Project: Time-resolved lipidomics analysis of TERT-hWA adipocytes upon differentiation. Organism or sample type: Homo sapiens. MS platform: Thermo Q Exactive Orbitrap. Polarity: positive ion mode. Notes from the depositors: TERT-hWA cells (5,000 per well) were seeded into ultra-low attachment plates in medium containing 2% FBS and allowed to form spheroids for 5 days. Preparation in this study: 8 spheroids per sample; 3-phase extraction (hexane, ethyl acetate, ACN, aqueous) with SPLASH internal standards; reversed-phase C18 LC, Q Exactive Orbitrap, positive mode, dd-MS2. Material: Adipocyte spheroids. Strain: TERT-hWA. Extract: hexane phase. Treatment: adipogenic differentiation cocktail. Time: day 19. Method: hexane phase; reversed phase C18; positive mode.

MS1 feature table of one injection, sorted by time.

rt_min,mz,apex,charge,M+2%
26.34,751.5628,4.7e4,-,-
26.43,317.1361,4.4e4,-,-
26.48,568.3257,4.7e4,-,-
26.52,330.1701,4.4e4,-,-
26.57,257.1750,4.5e4,-,-
26.57,365.3460,3.9e4,-,-
26.61,334.8374,6.9e4,-,-
26.66,761.2212,4.6e4,-,-
26.70,341.2671,4.3e4,-,-
26.75,758.2226,1.7e5,-,-
26.75,422.2903,5.5e4,-,-
26.75,356.3891,4.5e4,-,-
26.75,876.8006,4.5e4,-,-
26.75,498.4003,4.4e4,-,-
26.75,538.1453,4.3e4,-,-
26.75,774.2739,4.2e4,-,-
26.79,497.3981,5.2e4,-,-
26.79,601.4720,4.5e4,-,-
26.83,665.4614,8.8e4,-,-
26.83,363.3109,5.2e4,-,-
26.83,361.8563,4.8e4,-,-
26.88,687.2022,9.9e4,-,-
26.88,283.1156,5.7e4,-,-
26.88,379.2531,4.2e4,-,-
26.88,555.1772,4.0e4,-,-
26.92,331.2028,2.8e5,-,-
26.92,265.2166,1.4e5,-,-
26.92,824.7698,5.8e4,-,-
26.92,701.2558,5.5e4,-,-
26.92,429.8439,5.3e4,-,-
26.92,279.1944,4.6e4,-,-
26.92,702.5372,4.4e4,-,-
26.92,280.1756,3.9e4,-,-
27.01,251.0005,1.6e5,-,-
27.01,638.6570,6.9e4,-,-
27.01,527.8667,5.4e4,-,-
27.01,553.1985,5.3e4,-,-
27.01,470.3335,4.5e4,-,-
27.01,364.2334,4.4e4,-,-
27.05,297.2426,2.8e5,-,-
27.05,593.5990,1.6e5,1,-
27.05,393.2896,1.5e5,-,-
27.05,335.2214,1.0e5,-,-
27.05,460.3065,7.2e4,-,-
27.05,252.1810,6.4e4,-,-
27.05,297.2792,5.7e4,-,-
27.05,519.3606,5.2e4,-,-
27.05,293.1363,4.7e4,-,-
27.10,447.3475,2.7e5,-,-
27.10,399.2299,2.6e5,-,-
27.10,648.4632,1.5e5,-,-
27.10,318.1912,1.0e5,-,-
27.10,613.1834,9.2e4,-,-
27.10,315.1499,6.1e4,-,-
27.10,308.2073,6.0e4,-,-
27.10,402.3583,5.8e4,-,-
27.10,773.2757,5.5e4,-,-
27.10,567.5742,5.1e4,-,-
27.10,377.2690,4.9e4,-,-
27.10,464.2927,4.9e4,-,-
27.14,512.4166,2.5e5,-,-
27.14,255.1594,2.0e5,-,-
27.14,546.3435,1.6e5,-,-
27.14,765.5784,1.3e5,-,-
27.14,504.3482,8.3e4,-,-
27.14,389.3464,5.9e4,-,-
27.14,300.2170,5.1e4,-,-
27.14,827.7097,4.4e4,-,-
27.19,295.2269,1.1e5,-,-
27.19,700.2555,1.0e5,-,-
27.19,291.8717,7.5e4,-,-
27.19,384.3473,5.6e4,-,-
27.19,257.1751,5.3e4,-,-
27.19,823.7589,5.1e4,-,-
27.19,290.1602,4.6e4,-,-
27.23,475.4155,2.1e5,-,-
27.23,328.0817,1.8e5,-,-
27.23,251.2005,1.5e5,-,-
27.23,319.2247,1.5e5,-,-
27.23,281.2476,1.2e5,-,-
27.23,400.2336,8.5e4,-,-
27.23,283.8401,8.1e4,-,-
27.23,290.2846,6.6e4,-,-
27.23,332.8972,6.4e4,-,-
27.23,368.2647,6.0e4,-,-
27.23,853.7263,5.8e4,-,-
27.23,876.8013,5.2e4,-,-
27.23,309.1313,5.0e4,-,-
27.27,411.1727,1.3e5,-,-
27.27,356.2794,1.2e5,-,-
27.27,263.6846,1.1e5,-,-
27.27,336.9025,6.5e4,-,-
27.27,298.2460,6.4e4,-,-
27.27,336.2021,6.2e4,-,-
27.32,625.2378,1.4e5,-,-
27.32,377.3268,7.8e4,-,-
27.32,263.9355,6.8e4,-,-
27.32,463.1316,6.6e4,-,-
27.32,266.8500,5.7e4,-,-
27.32,520.4375,5.6e4,-,-
27.32,335.2561,5.4e4,-,-
27.32,295.1157,5.3e4,-,-
27.36,273.1850,2.3e5,-,-
27.36,256.2638,1.3e5,-,-
27.36,264.9101,7.9e4,-,-
27.36,446.3054,6.9e4,-,-
27.36,368.2922,6.2e4,-,-
27.36,583.3783,5.9e4,-,-
27.36,311.2948,5.0e4,-,-
27.36,252.0507,4.7e4,-,-
27.36,414.1835,4.0e4,-,-
27.41,262.9130,2.3e5,-,-
27.41,330.0089,2.1e5,-,-
27.41,363.2527,1.4e5,-,-
27.41,256.8509,1.2e5,-,-
27.41,257.1906,9.9e4,-,-
27.41,531.4782,8.8e4,-,-
27.41,357.1471,8.3e4,-,-
27.41,378.8306,6.0e4,-,-
27.41,321.2057,5.8e4,-,-
27.41,285.1690,4.7e4,-,-
27.41,325.2925,4.7e4,-,-
27.41,563.8220,4.5e4,-,-
27.45,445.6367,1.7e5,-,-
27.45,370.1291,1.3e5,-,-
27.45,315.2534,1.3e5,-,-
27.45,347.8905,1.1e5,-,-
27.45,332.9994,8.1e4,-,-
27.45,299.2584,8.1e4,-,-
27.45,293.2096,7.3e4,-,-
27.45,668.4531,7.1e4,-,-
27.45,362.2162,4.9e4,-,-
27.45,483.8654,4.4e4,-,-
27.50,272.1860,1.7e5,-,-
27.50,548.3761,1.0e5,2,-
27.50,337.2354,9.9e4,-,-
27.50,470.2464,7.1e4,-,-
27.50,405.8493,6.8e4,-,-
27.50,274.1647,6.3e4,-,-
27.50,349.2370,5.6e4,-,-
27.50,500.2437,5.3e4,-,-
27.50,672.5259,4.3e4,-,-
27.54,338.2692,1.2e5,-,-
27.54,322.8686,8.4e4,-,-
27.54,334.4791,6.3e4,-,-
27.54,289.1778,5.5e4,-,-
27.54,407.8463,5.1e4,-,-
27.54,332.3315,4.8e4,-,-
27.54,585.4769,4.4e4,-,-
27.54,339.2890,4.2e4,-,-
27.58,433.3319,1.3e5,-,-
27.58,265.1802,1.1e5,-,-
27.58,626.2374,9.0e4,-,-
27.58,385.7757,8.0e4,-,-
27.58,386.9191,7.0e4,-,-
27.58,434.7807,5.9e4,-,-
27.58,385.1545,5.6e4,-,-
27.58,271.1896,5.3e4,-,-
27.58,553.1984,5.2e4,-,-
27.58,310.2004,5.1e4,-,-
27.63,255.2321,1.6e5,-,-
27.63,336.5681,8.9e4,-,-
27.63,516.4270,6.8e4,-,-
27.63,666.6878,5.9e4,-,-
27.63,256.8210,5.7e4,-,-
27.63,380.8274,5.6e4,-,-
27.63,323.1470,5.4e4,-,-
27.63,529.4628,4.9e4,-,-
27.63,751.5628,4.6e4,-,-
27.63,391.2583,4.6e4,-,-
27.63,369.1892,4.6e4,-,-
27.63,254.8240,4.5e4,-,-
27.67,570.4585,2.4e5,-,-
27.67,478.3900,2.2e5,-,-
27.67,414.3134,1.5e5,-,-
27.67,492.4420,1.4e5,1,-
27.67,320.8716,1.3e5,-,-
27.67,365.9193,1.2e5,3,-
27.67,406.7860,6.8e4,-,-
27.67,379.2529,5.0e4,-,-
27.67,488.3955,4.9e4,-,-
27.67,519.3606,4.4e4,-,-
27.67,320.2070,4.1e4,-,-
27.72,366.2644,1.1e5,-,-
27.72,341.7986,5.4e4,-,-
27.72,399.3476,4.5e4,-,-
27.76,445.9711,1.3e5,-,-
27.76,279.1798,1.3e5,-,-
27.76,428.1994,1.1e5,-,-
27.76,562.5207,9.4e4,-,-
27.76,388.8594,8.2e4,-,-
27.76,551.5151,5.4e4,-,-
27.76,257.2114,4.8e4,-,-
27.76,392.7957,4.2e4,-,-
27.76,293.1362,4.2e4,-,-
27.81,306.3006,1.8e5,-,-
27.81,289.9319,1.7e5,-,-
27.81,371.1628,8.2e4,-,-
27.81,263.0818,7.8e4,-,-
27.81,479.3936,7.7e4,-,-
27.81,334.1864,6.8e4,-,-
27.81,371.1017,5.5e4,-,-
27.81,286.2017,5.5e4,-,-
27.81,297.1314,5.4e4,-,-
27.81,498.4006,5.3e4,-,-
27.81,585.3763,5.2e4,-,-
27.81,590.5522,4.9e4,-,-
27.81,432.2811,4.2e4,-,-
27.85,264.2537,1.7e5,-,-
27.85,419.3522,5.4e4,-,-
27.85,341.3054,4.7e4,-,-
27.90,294.1551,1.4e5,-,-
27.90,469.3935,9.5e4,-,-
27.90,260.1496,6.0e4,-,-
27.90,284.2223,5.6e4,-,-
27.90,362.2164,5.3e4,-,-
27.90,290.9526,4.0e4,-,-
27.94,381.3412,6.2e4,-,-
27.94,402.3582,5.2e4,-,-
27.94,356.3891,4.5e4,-,-
27.98,600.4688,1.5e5,-,-
27.98,272.1495,1.2e5,-,-
27.98,380.2800,1.1e5,-,-
27.98,667.9512,6.9e4,-,-
27.98,646.4603,6.8e4,-,-
27.98,364.2336,5.5e4,-,-
27.98,385.1830,4.6e4,-,-
27.98,355.2818,4.4e4,-,-
27.98,341.0941,4.2e4,-,-
27.98,307.2254,4.1e4,-,-
28.03,552.1977,1.1e5,-,-
28.03,415.8780,5.4e4,-,-
28.03,832.2419,4.3e4,-,-
28.07,279.2320,1.3e5,-,-
28.07,476.4189,7.2e4,-,-
28.07,362.2272,5.7e4,-,-
28.07,390.8561,5.1e4,-,-
28.12,261.2428,9.9e4,-,-
28.12,319.2846,5.8e4,-,-
28.12,307.1895,4.3e4,-,-
28.16,363.1720,1.4e5,-,-
28.16,281.8429,8.6e4,-,-
28.16,448.3511,8.5e4,-,-
28.16,258.1704,5.5e4,-,-
28.16,326.3421,5.3e4,-,-
28.16,304.1758,5.2e4,-,-
28.16,761.2209,4.8e4,-,-
28.16,285.1693,4.6e4,-,-
28.16,456.2304,3.9e4,-,-
28.21,260.1860,1.6e5,-,-
28.21,285.2984,6.8e4,-,-
28.21,754.3383,5.9e4,-,-
28.21,295.2632,5.1e4,-,-
28.21,464.2928,5.0e4,-,-
28.25,262.0507,1.8e5,-,-
28.25,420.3198,1.7e5,-,-
28.25,314.1963,1.5e5,-,-
28.25,260.1940,8.9e4,-,-
28.25,362.7595,8.0e4,-,-
28.25,321.2407,7.9e4,-,-
28.25,316.2121,6.2e4,-,-
28.25,274.1886,5.9e4,-,-
28.25,330.3006,5.7e4,-,-
28.25,415.3167,5.5e4,-,-
28.25,538.1454,5.3e4,-,-
28.30,332.0059,7.5e4,-,-
28.34,281.2108,4.5e4,-,-
28.34,341.3055,4.3e4,-,-
28.38,311.1844,6.0e4,-,-
28.38,374.3269,4.5e4,-,-
28.38,309.1313,4.5e4,-,-
28.38,277.2158,4.2e4,-,-
28.43,252.1889,1.4e5,-,-
28.47,357.9193,7.6e4,-,-
28.47,257.0999,6.5e4,-,-
28.47,343.1317,4.4e4,-,-
28.52,289.2740,1.8e5,-,-
28.52,483.4094,1.4e5,-,-
28.52,288.1808,6.5e4,-,-
28.52,352.2340,6.4e4,-,-
28.52,280.1756,4.7e4,-,-
28.52,702.5372,4.5e4,-,-
28.52,389.1124,4.3e4,-,-
28.56,310.2005,5.8e4,-,-
28.56,560.5217,4.1e4,-,-
28.60,465.3778,5.9e4,-,-
28.60,504.8500,5.7e4,-,-
28.60,291.1941,5.1e4,-,-
28.60,257.2114,3.9e4,-,-
28.65,422.3269,1.1e5,-,-
28.65,385.1835,4.8e4,-,-
28.65,300.2169,4.5e4,-,-
28.65,454.2934,4.0e4,-,-
28.69,338.2324,7.5e4,-,-
28.69,414.1836,5.0e4,-,-
28.69,332.3315,4.7e4,-,-
28.69,258.1705,4.6e4,-,-
28.74,302.1965,1.6e5,-,-
28.74,262.1654,6.3e4,-,-
28.74,371.8851,5.4e4,-,-
28.74,363.2313,5.3e4,-,-
28.74,330.2641,4.9e4,-,-
28.78,285.2426,8.1e4,-,-
28.78,497.4250,7.5e4,-,-
28.78,557.4460,7.4e4,-,-
28.78,278.1318,6.7e4,-,-
28.78,361.8564,4.8e4,-,-
28.82,274.8817,1.3e5,-,-
28.82,456.8474,7.4e4,-,-
28.82,368.2647,5.5e4,-,-
28.82,325.2926,5.4e4,-,-
28.82,563.8225,4.8e4,-,-
28.87,269.2479,1.6e5,-,-
28.87,363.3110,5.2e4,-,-
28.87,592.8214,4.8e4,-,-
28.87,317.1362,4.5e4,-,-
28.91,497.3981,7.1e4,-,-
28.91,400.8847,6.2e4,-,-
28.91,773.2756,4.6e4,-,-
28.91,365.3462,4.4e4,-,-
28.96,300.2021,1.3e5,-,-
28.96,285.9649,8.1e4,-,-
28.96,326.2689,7.3e4,-,-
28.96,272.2225,4.4e4,-,-
29.00,450.3584,1.1e5,-,-
29.00,297.1690,5.9e4,-,-
29.00,458.8442,5.5e4,-,-
29.00,470.3335,5.1e4,-,-
29.00,336.9025,5.0e4,-,-
29.00,488.3954,4.9e4,-,-
29.00,293.8689,4.4e4,-,-
29.00,252.0508,4.3e4,-,-
29.00,256.0797,4.2e4,-,-
29.05,267.2320,6.0e4,-,-
29.05,432.2814,5.3e4,-,-
29.05,702.5371,5.1e4,-,-
29.05,356.3891,4.7e4,-,-
29.05,585.3762,4.6e4,-,-
29.05,341.0941,4.3e4,-,-
29.09,395.3565,1.2e5,-,-
29.09,267.1207,1.0e5,-,-
29.09,277.1418,9.5e4,-,-
29.09,355.2821,5.5e4,-,-
29.09,341.2672,3.7e4,-,-
29.13,263.6847,4.6e4,-,-
29.18,585.4499,7.9e4,-,-
29.22,332.2065,9.4e4,-,-
29.27,275.2585,2.0e5,-,-
29.27,303.2897,8.0e4,-,-
29.27,464.2929,5.2e4,-,-
29.27,307.2252,4.4e4,-,-
29.27,409.9183,4.2e4,-,-
29.31,359.8593,8.0e4,-,-
29.31,264.8529,6.0e4,-,-
29.31,277.1782,5.9e4,-,-
29.31,320.2435,5.6e4,-,-
29.31,267.2687,4.8e4,-,-
29.31,291.1943,4.3e4,-,-
29.36,300.2170,4.9e4,-,-
29.36,672.5264,4.4e4,-,-
29.36,736.5437,4.3e4,-,-
29.36,553.1990,3.9e4,-,-
29.40,332.8402,6.6e4,-,-
29.40,390.8562,5.3e4,-,-
29.40,278.2694,5.3e4,-,-
29.40,483.8656,5.0e4,-,-
29.40,371.1016,4.6e4,-,-
29.40,309.2838,3.9e4,-,-
29.44,268.1992,6.4e4,-,-
29.49,374.3271,4.8e4,-,-
29.49,410.9403,4.2e4,-,-
29.49,341.1946,3.9e4,-,-
29.53,495.8346,7.7e4,-,-
29.53,320.3163,7.0e4,-,-
29.53,463.1317,5.7e4,-,-
29.53,429.3198,5.3e4,-,-
29.53,293.8688,4.7e4,-,-
29.53,751.5635,4.6e4,-,-
29.58,488.9564,5.1e4,-,-
29.58,701.2564,4.5e4,-,-
29.58,285.2061,3.9e4,-,-
29.62,462.1472,7.2e4,-,-
29.62,378.2129,6.2e4,-,-
29.62,276.1809,4.4e4,-,-
29.66,288.2254,9.3e4,-,-
29.66,422.2904,5.3e4,-,-
29.66,311.2947,5.2e4,-,-
29.66,330.1701,4.9e4,-,-
29.66,317.1361,4.9e4,-,-
29.66,454.2937,4.5e4,-,-
29.66,368.4257,4.3e4,-,-
29.66,493.4452,4.3e4,-,-
29.66,399.3475,4.2e4,-,-
29.71,478.1789,7.6e4,-,-
29.71,274.2015,6.4e4,-,-
29.71,339.1419,5.6e4,-,-
29.71,498.4007,5.2e4,-,-
29.71,519.3605,4.7e4,-,-
29.71,702.5374,4.5e4,-,-
29.71,341.0940,4.3e4,-,-
